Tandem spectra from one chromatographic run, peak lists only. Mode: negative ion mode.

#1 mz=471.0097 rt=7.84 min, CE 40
455.1085 153
453.7448 120
442.0240 104
418.0680 117
408.7090 93
402.0172 110
399.8730 77
387.4311 82
380.8131 111
377.1379 98
372.7017 98
371.7601 78
352.0937 109
351.0437 79
351.0002 756
346.3827 125
339.9685 129
334.9935 616
326.9917 155
324.1240 99
304.9803 471
291.0348 82
291.0102 595
285.0094 376
281.9596 96
254.9839 655
238.9934 999
227.2879 82
224.0031 338
218.9834 516
215.8856 80
194.9971 182
190.9904 606
182.9475 120
174.8760 76
166.9943 686

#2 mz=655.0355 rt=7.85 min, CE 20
655.0399 443
637.5394 579
568.9928 599
551.0264 739
530.9938 427
530.4973 474
529.0133 401
511.0386 424
506.0038 432
494.9673 523
488.9969 387
479.0097 402
468.9869 495
454.9935 760
452.0095 414
447.0081 490
430.9779 628
417.0150 487
413.0131 713
405.0138 856
395.0224 936
394.9745 999
379.0004 767
356.9970 477
344.9897 481
341.0223 818
312.9884 758
301.9763 608
271.0018 696
260.1559 388
249.0126 639
215.1634 669
183.0042 661
170.0915 619
145.0502 800
101.0182 804

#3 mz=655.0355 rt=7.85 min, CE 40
576.0269 320
548.0057 240
488.9936 314
453.0445 632
440.9575 521
421.4015 404
406.9961 287
404.9799 479
380.9971 523
376.9861 595
372.9931 999
370.0050 308
366.9793 377
366.0491 775
358.2080 359
356.9971 631
354.9912 247
351.0060 412
348.7841 303
346.2789 524
341.2649 401
331.0215 573
328.9824 353
314.9998 648
312.9980 345
306.9932 256
248.0063 282
242.9857 496
239.0066 472
204.9858 221
155.0806 778
154.9898 587
146.9876 347
132.9842 301
129.0530 539
113.0587 473

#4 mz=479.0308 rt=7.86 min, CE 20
469.3625 134
459.0056 355
435.9934 224
418.9965 931
407.3954 297
402.0600 107
399.7962 257
399.0045 164
390.9712 508
390.8861 99
375.0210 483
366.9789 464
351.1964 393
330.9767 194
315.7119 129
314.9847 127
304.9911 416
296.9761 421
283.2632 403
281.2383 549
280.9994 241
270.9935 200
270.9300 999
266.0057 410
264.9975 662
258.2468 80
257.0056 381
256.9859 270
240.9901 610
231.0284 151
226.9927 453
204.9397 114
202.1619 88
184.0395 472
112.9836 278
111.0797 701

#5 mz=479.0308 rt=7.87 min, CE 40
475.7639 54
417.4285 102
407.9293 151
379.2136 93
368.9713 460
355.2063 716
336.9897 331
318.0886 248
314.7234 60
312.2303 93
311.0764 58
306.9824 617
305.0413 71
305.0001 547
278.1776 50
268.9827 276
265.2100 51
264.9836 196
252.2094 58
251.0733 70
251.0142 999
246.9643 272
241.0073 720
230.0004 713
228.8578 62
207.1355 66
197.0027 86
178.9870 267
164.0954 135
161.0231 85
160.9984 826
140.1524 239
140.0734 91
138.0772 244
128.8855 331
127.0941 102

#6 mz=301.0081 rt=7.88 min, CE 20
291.9061 88
288.2466 67
286.8023 93
284.1530 52
283.3448 46
282.7131 72
269.7874 105
267.1158 77
266.0849 41
262.2065 64
261.1454 53
258.7667 41
254.9166 64
241.0054 401
233.8073 36
232.0668 119
229.0577 46
227.8648 52
224.2684 98
217.1921 41
206.7704 46
204.9900 337
191.8276 78
189.7770 36
181.9613 52
173.1872 72
157.0155 107
156.9904 775
140.8150 41
138.9687 41
135.0176 41
125.0058 83
123.0248 999
118.8598 52
116.1390 36
105.8527 62

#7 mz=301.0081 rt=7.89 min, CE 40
299.2520 136
292.3339 203
284.8377 176
270.3359 122
263.9319 122
263.0346 122
255.0550 82
254.8278 162
251.8065 175
241.0445 270
239.9823 108
233.2494 216
232.7397 141
231.8656 108
227.1678 154
224.1747 108
221.1635 559
208.9659 122
207.0455 605
205.7867 286
193.2073 378
190.9918 999
178.0339 96
175.0129 95
173.0499 95
171.0889 108
159.1711 95
157.9322 135
144.0598 149
122.8457 135
121.0035 83
111.1469 109
109.8714 108
106.8567 97
105.9207 230
103.8981 216

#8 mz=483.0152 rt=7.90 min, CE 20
464.0373 56
451.8213 78
438.2296 331
437.2928 68
423.9902 240
423.4380 67
423.3759 324
409.3611 574
401.0728 388
400.8330 72
384.9902 114
379.3254 215
379.0148 864
359.0481 320
351.1035 157
347.0057 301
341.2782 67
341.0009 501
339.0225 255
338.9903 999
334.9929 304
317.9153 119
317.0010 299
306.9741 263
300.9910 900
299.0105 421
296.9717 435
292.7091 148
291.6952 119
255.1988 306
252.9830 175
251.0286 371
189.0121 294
179.9083 156
164.8440 78
112.9818 283

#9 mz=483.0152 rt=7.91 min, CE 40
475.4379 77
433.8100 73
422.9110 374
419.3201 69
409.4544 54
394.2063 123
382.4091 81
372.9969 58
367.2890 271
351.3252 641
349.8661 54
328.9820 551
325.9924 50
301.0168 58
298.7891 50
297.9003 58
291.6923 120
290.9867 328
288.9920 237
258.9967 733
258.8394 62
253.2318 109
241.7440 50
238.8694 358
223.9301 54
219.1732 999
216.9880 702
210.0025 281
204.9813 621
194.9746 526
190.9913 514
141.9395 54
136.9987 320
128.0798 54
123.0967 93
111.9065 78

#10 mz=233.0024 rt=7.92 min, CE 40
226.7745 66
223.8053 105
223.2439 92
221.2381 66
218.8605 196
214.2001 82
203.9803 105
198.0935 84
194.7806 110
193.0430 65
192.0540 118
182.8911 107
181.2351 253
179.1071 118
179.0607 82
176.2293 132
174.8014 145
173.1551 92
173.0225 66
172.0087 327
170.7889 106
167.1913 131
161.9819 66
155.9722 157
153.1282 66
147.0462 79
146.1481 66
144.9039 170
123.9855 131
116.9962 999
109.1147 118

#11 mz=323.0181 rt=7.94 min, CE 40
309.3191 45
309.1460 39
308.6712 45
305.1447 45
300.8419 57
299.0956 58
285.3264 37
285.2318 37
275.8613 137
255.2442 57
252.7176 37
248.7374 65
248.7205 298
244.9859 485
239.8100 57
231.9451 46
226.2042 37
215.0457 58
214.9898 215
210.1134 37
201.9875 999
195.8543 34
195.7916 65
195.0736 49
194.9215 277
186.1592 37
175.8193 73
169.9720 79
143.1351 115
134.0860 37
133.1376 41
128.9232 53
128.0153 67
125.1135 37
120.1178 57
116.9913 195

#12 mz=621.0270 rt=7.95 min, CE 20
600.9611 506
575.0962 507
566.9943 374
557.2938 557
541.0253 654
540.9667 575
537.0077 419
516.9759 591
509.4269 381
497.0637 528
475.0123 523
473.9760 420
471.4590 346
459.0235 653
457.0004 533
454.9920 433
437.0854 413
437.0171 384
417.0059 635
409.0281 381
386.9932 348
364.9997 769
361.0067 811
347.0114 654
341.0017 619
324.9904 864
322.9743 844
305.0110 430
280.9791 999
229.1014 384
195.0064 609
193.0773 790
180.9868 468
167.0112 491
117.0554 425
111.0445 780

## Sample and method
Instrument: Agilent 6560 Ion Mobility
Preparation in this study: Cell lysis, methanol protein precipitation, MTBE liquid-liquid extraction with SPLASH LIPIDOMIX; hydrophobic phase analysed by reversed-phase LC-MS (Hypersil GOLD aQ) on Agilent 6560 ion mobility, negative mode.
Run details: run type: pooled QC; method: negative mode, DDA, reversed phase lipidomics; material: Kidney; chromatography: Reversed phase; Thermo Hypersil GOLD aQ (100 x 2.1mm,1.9um)
Title: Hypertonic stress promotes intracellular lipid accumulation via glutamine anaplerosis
